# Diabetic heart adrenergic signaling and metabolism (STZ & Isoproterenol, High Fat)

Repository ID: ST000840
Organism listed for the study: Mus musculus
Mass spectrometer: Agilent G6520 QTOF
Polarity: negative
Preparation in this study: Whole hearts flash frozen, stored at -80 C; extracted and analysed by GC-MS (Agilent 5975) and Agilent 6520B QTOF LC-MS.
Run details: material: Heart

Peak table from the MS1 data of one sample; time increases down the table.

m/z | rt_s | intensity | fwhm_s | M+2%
263.991 | 1474 | 8.8e2 | 41 | -
235.908 | 1474 | 8.7e2 | 36 | -
463.246 | 1475 | 1.1e3 | 47 | -
365.871 | 1475 | 1.0e3 | 16 | -
316.866 | 1475 | 9.3e2 | 17 | -
275.089 | 1476 | 1.1e3 | 27 | -
98.944 | 1476 | 7.7e2 | 28 | -
491.241 | 1476 | 7.2e2 | 9 | -
476.817 | 1478 | 8.0e2 | 91 | -
285.031 | 1478 | 7.5e2 | 23 | -
439.854 | 1479 | 1.3e3 | 42 | -
332.898 | 1479 | 1.0e3 | 14 | -
275.093 | 1479 | 7.9e2 | 9 | -
447.254 | 1480 | 9.7e2 | 16 | -
379.890 | 1481 | 7.7e2 | 44 | -
275.866 | 1482 | 7.4e2 | 43 | -
134.962 | 1483 | 8.2e2 | 46 | -
365.873 | 1484 | 8.9e2 | 5 | -
519.821 | 1485 | 7.6e2 | 31 | -
462.253 | 1485 | 7.4e2 | 15 | -
255.217 | 1487 | 9.1e2 | 28 | -
197.944 | 1487 | 8.0e2 | 23 | -
173.064 | 1490 | 1.0e3 | 403 | -
365.868 | 1490 | 9.2e2 | 8 | -
215.900 | 1490 | 8.9e2 | 16 | -
247.032 | 1495 | 1.3e3 | 20 | -
332.895 | 1496 | 1.0e3 | 41 | -
216.902 | 1496 | 1.0e3 | 39 | -
463.244 | 1496 | 1.0e3 | 8 | -
535.782 | 1496 | 7.3e2 | 22 | -
456.809 | 1497 | 1.4e3 | 153 | -
313.891 | 1497 | 1.3e3 | 94 | -
477.243 | 1497 | 9.6e2 | 17 | -
176.914 | 1498 | 1.2e3 | 35 | -
253.008 | 1500 | 7.6e2 | 18 | -
356.970 | 1500 | 7.6e2 | 10 | -
414.851 | 1500 | 7.1e2 | 7 | -
254.891 | 1501 | 7.9e2 | 22 | -
177.025 | 1502 | 8.8e2 | 7 | -
253.003 | 1502 | 7.7e2 | 21 | -
177.029 | 1503 | 9.0e2 | 15 | -
290.885 | 1504 | 1.1e3 | 39 | -
475.818 | 1505 | 9.9e2 | 93 | -
318.129 | 1505 | 7.2e2 | 35 | -
380.879 | 1506 | 1.2e3 | 13 | -
938.953 | 1507 | 1.0e3 | 139 | -
423.254 | 1508 | 9.6e2 | 8 | -
254.945 | 1509 | 1.0e3 | 29 | -
324.998 | 1509 | 7.4e2 | 12 | -
430.814 | 1509 | 7.4e2 | 44 | -
711.909 | 1510 | 7.7e2 | 26 | -
268.885 | 1511 | 1.0e3 | 34 | -
325.003 | 1511 | 8.4e2 | 19 | -
263.990 | 1511 | 8.3e2 | 11 | -
249.019 | 1511 | 7.2e2 | 17 | -
235.908 | 1512 | 1.1e3 | 78 | -
477.243 | 1512 | 9.4e2 | 15 | -
473.252 | 1512 | 7.0e2 | 16 | -
416.249 | 1513 | 8.8e2 | 57 | -
290.889 | 1515 | 1.0e3 | 12 | -
273.866 | 1515 | 7.5e2 | 88 | -
499.819 | 1515 | 7.2e2 | 66 | -
503.247 | 1516 | 8.0e2 | 8 | -
463.243 | 1518 | 9.3e2 | 16 | -
536.779 | 1518 | 7.2e2 | 21 | -
350.840 | 1519 | 1.1e3 | 164 | -
959.932 | 1519 | 9.9e2 | 81 | -
176.969 | 1521 | 8.6e2 | 20 | -
253.003 | 1521 | 8.3e2 | 30 | -
966.963 | 1521 | 7.6e2 | 90 | -
435.257 | 1523 | 8.5e2 | 54 | -
198.892 | 1523 | 7.9e2 | 9 | -
325.000 | 1523 | 7.8e2 | 6 | -
316.868 | 1523 | 7.6e2 | 46 | -
134.962 | 1524 | 8.0e2 | 36 | -
134.884 | 1525 | 9.1e2 | 27 | -
196.976 | 1525 | 7.0e2 | 13 | -
192.057 | 1526 | 1.0e3 | 85 | -
544.819 | 1526 | 7.1e2 | 64 | -
332.899 | 1527 | 9.7e2 | 9 | -
120.028 | 1528 | 8.5e2 | 18 | -
177.023 | 1528 | 8.1e2 | 12 | -
138.928 | 1529 | 1.1e3 | 118 | -
152.929 | 1530 | 8.9e2 | 49 | -
254.944 | 1531 | 8.5e2 | 17 | -
441.847 | 1531 | 8.0e2 | 14 | -
216.904 | 1531 | 7.7e2 | 72 | -
473.822 | 1531 | 7.6e2 | 120 | -
137.925 | 1532 | 8.7e2 | 11 | -
176.917 | 1533 | 1.1e3 | 20 | -
463.246 | 1533 | 9.0e2 | 36 | -
477.243 | 1534 | 9.5e2 | 12 | -
332.895 | 1536 | 1.1e3 | 46 | -
456.810 | 1538 | 1.4e3 | 74 | -
518.824 | 1538 | 1.4e3 | 128 | -
432.243 | 1538 | 7.3e2 | 37 | -
285.028 | 1538 | 7.0e2 | 7 | -
1121.973 | 1539 | 9.7e2 | 94 | -
579.789 | 1539 | 7.6e2 | 77 | -
691.945 | 1540 | 1.0e3 | 158 | -
290.884 | 1540 | 9.1e2 | 14 | -
1009.962 | 1540 | 8.5e2 | 117 | -
212.913 | 1540 | 7.1e2 | 26 | -
177.028 | 1541 | 9.8e2 | 27 | -
489.259 | 1542 | 8.9e2 | 6 | -
268.888 | 1542 | 8.6e2 | 13 | -
412.804 | 1543 | 1.3e3 | 99 | -
365.871 | 1544 | 1.0e3 | 11 | -
177.025 | 1547 | 9.4e2 | 11 | -
476.815 | 1548 | 7.8e2 | 37 | -
578.790 | 1550 | 1.2e3 | 208 | -
176.912 | 1550 | 1.2e3 | 16 | -
316.866 | 1550 | 7.7e2 | 7 | -
358.861 | 1552 | 1.1e3 | 150 | -
290.889 | 1552 | 1.1e3 | 27 | -
193.043 | 1553 | 8.0e2 | 19 | -
176.965 | 1553 | 7.9e2 | 8 | -
1121.977 | 1554 | 8.7e2 | 39 | -
254.942 | 1554 | 8.4e2 | 14 | -
365.869 | 1555 | 1.1e3 | 8 | -
441.851 | 1555 | 9.7e2 | 134 | -
711.908 | 1556 | 8.0e2 | 64 | -
380.885 | 1557 | 1.2e3 | 66 | -
439.853 | 1557 | 1.2e3 | 91 | -
253.002 | 1557 | 7.3e2 | 9 | -
412.802 | 1558 | 1.2e3 | 27 | -
285.082 | 1558 | 7.7e2 | 21 | -
289.891 | 1559 | 1.1e3 | 8 | -
325.002 | 1559 | 9.9e2 | 36 | -
290.885 | 1560 | 1.2e3 | 8 | -
197.946 | 1561 | 8.2e2 | 83 | -
390.232 | 1562 | 8.8e2 | 63 | -
1039.994 | 1563 | 9.9e2 | 291 | -
137.926 | 1567 | 1.2e3 | 143 | -
501.242 | 1568 | 7.2e2 | 39 | -
412.808 | 1569 | 8.2e2 | 10 | -
316.867 | 1569 | 7.9e2 | 25 | -
475.820 | 1570 | 8.2e2 | 20 | -
356.975 | 1570 | 7.5e2 | 106 | -
444.222 | 1571 | 8.0e2 | 9 | -
176.915 | 1572 | 1.2e3 | 18 | -
270.905 | 1573 | 7.4e2 | 13 | -
504.269 | 1573 | 7.1e2 | 13 | -
318.130 | 1574 | 1.0e3 | 88 | -
423.253 | 1574 | 9.6e2 | 59 | -
254.946 | 1574 | 8.2e2 | 25 | -
276.916 | 1575 | 1.2e3 | 24 | -
211.918 | 1575 | 7.6e2 | 27 | -
420.216 | 1575 | 7.2e2 | 13 | -
347.193 | 1576 | 7.5e2 | 4 | -
249.022 | 1577 | 1.2e3 | 7 | -
318.134 | 1578 | 1.0e3 | 10 | -
377.169 | 1578 | 8.3e2 | 9 | -
365.871 | 1580 | 9.8e2 | 29 | -
146.018 | 1580 | 9.1e2 | 31 | -
192.057 | 1580 | 8.0e2 | 15 | -
209.052 | 1580 | 7.9e2 | 22 | -
332.897 | 1581 | 8.5e2 | 9 | -
291.084 | 1581 | 7.0e2 | 10 | -
290.890 | 1582 | 1.1e3 | 22 | -
532.273 | 1582 | 9.8e2 | 5 | -
500.239 | 1583 | 1.0e3 | 7 | -
506.248 | 1583 | 9.4e2 | 10 | -
361.172 | 1584 | 1.2e3 | 41 | -
555.252 | 1584 | 1.0e3 | 13 | -
195.022 | 1584 | 8.6e2 | 9 | -
573.280 | 1585 | 1.0e3 | 8 | -
535.253 | 1585 | 8.7e2 | 11 | -
498.237 | 1585 | 7.7e2 | 10 | -
321.178 | 1585 | 7.3e2 | 7 | -
500.243 | 1586 | 1.3e3 | 11 | -
576.283 | 1586 | 1.2e3 | 18 | -
542.258 | 1586 | 1.1e3 | 11 | -
572.278 | 1586 | 9.0e2 | 13 | -
691.945 | 1586 | 8.0e2 | 9 | -
544.265 | 1587 | 1.4e3 | 19 | -
543.264 | 1587 | 1.4e3 | 12 | -
563.306 | 1587 | 1.2e3 | 7 | -
603.304 | 1587 | 1.2e3 | 7 | -
471.234 | 1587 | 1.0e3 | 9 | -
562.247 | 1587 | 8.9e2 | 4 | -
616.293 | 1587 | 8.9e2 | 4 | -
585.282 | 1587 | 8.6e2 | 8 | -
550.249 | 1587 | 7.3e2 | 9 | -
667.314 | 1588 | 1.4e3 | 29 | -
625.319 | 1588 | 1.3e3 | 8 | -
575.280 | 1588 | 1.3e3 | 11 | -
641.307 | 1588 | 1.2e3 | 21 | -
548.269 | 1588 | 1.2e3 | 25 | -
724.339 | 1588 | 1.1e3 | 8 | -
518.262 | 1588 | 1.1e3 | 10 | -
628.288 | 1588 | 1.0e3 | 13 | -
577.278 | 1588 | 9.8e2 | 11 | -
507.244 | 1588 | 8.3e2 | 9 | -
654.298 | 1589 | 1.3e3 | 15 | -
634.324 | 1589 | 1.2e3 | 13 | -
784.375 | 1589 | 1.2e3 | 6 | -
391.224 | 1589 | 1.2e3 | 28 | -
626.316 | 1589 | 1.2e3 | 24 | -
545.265 | 1589 | 1.2e3 | 13 | -
